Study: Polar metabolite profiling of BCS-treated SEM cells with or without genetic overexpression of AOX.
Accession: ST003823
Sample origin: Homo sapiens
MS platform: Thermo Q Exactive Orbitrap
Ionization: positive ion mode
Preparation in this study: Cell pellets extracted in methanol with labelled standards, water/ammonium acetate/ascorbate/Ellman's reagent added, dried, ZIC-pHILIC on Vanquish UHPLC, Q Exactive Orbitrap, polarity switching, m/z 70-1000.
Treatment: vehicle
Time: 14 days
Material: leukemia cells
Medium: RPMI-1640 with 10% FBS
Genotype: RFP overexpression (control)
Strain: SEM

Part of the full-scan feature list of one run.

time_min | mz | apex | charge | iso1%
10.70 | 203.052 | 3.6e6 | 1 | 7
10.70 | 244.078 | 1.0e6 | 1 | 9
10.72 | 223.074 | 1.4e6 | 1 | 18
10.95 | 148.060 | 1.9e6 | 1 | 4
11.00 | 231.010 | 1.6e6 | 1 | 7
11.00 | 210.060 | 9.4e5 | 1 | 6
11.08 | 737.988 | 7.2e5 | 1 | 34
11.10 | 212.095 | 5.3e6 | 1 | 7
11.10 | 171.149 | 8.9e5 | - | -
11.13 | 508.001 | 1.3e7 | 1 | 12
11.13 | 529.970 | 3.9e6 | 1 | 26
11.13 | 570.995 | 1.9e6 | 1 | 27
11.13 | 405.007 | 1.8e6 | 1 | 9
11.13 | 584.085 | 1.1e6 | 1 | 15
11.13 | 422.034 | 7.9e5 | 1 | 11
11.15 | 136.061 | 1.7e6 | 1 | 5
11.20 | 291.129 | 9.3e5 | 1 | 13
11.23 | 136.061 | 1.6e6 | 1 | 6
11.23 | 177.050 | 1.4e6 | 1 | 8
11.28 | 134.044 | 1.2e6 | 1 | 5
11.31 | 199.032 | 1.3e6 | 1 | 6
11.43 | 148.060 | 6.8e5 | 1 | 6
11.46 | 305.096 | 2.8e6 | 1 | 13
11.46 | 327.078 | 1.9e6 | 1 | 11
11.46 | 277.102 | 9.1e5 | 1 | 12
11.46 | 350.154 | 8.7e5 | 1 | 14
11.59 | 242.641 | 8.6e5 | 2 | 24
11.61 | 162.076 | 7.6e5 | - | -
11.72 | 180.086 | 9.4e5 | 1 | 7
12.12 | 484.974 | 1.9e6 | 1 | 10
12.12 | 502.001 | 1.4e6 | 1 | 10
12.12 | 506.943 | 7.2e5 | 1 | 25
12.25 | 184.073 | 7.5e6 | 1 | 6
12.25 | 148.060 | 1.3e6 | - | -
12.25 | 130.050 | 1.3e6 | - | -
12.25 | 165.087 | 8.2e5 | - | -
12.43 | 483.990 | 1.0e6 | 1 | 10
12.56 | 133.097 | 2.2e6 | 1 | 5
12.56 | 116.070 | 1.1e6 | 1 | 6
12.79 | 171.149 | 8.6e5 | - | -
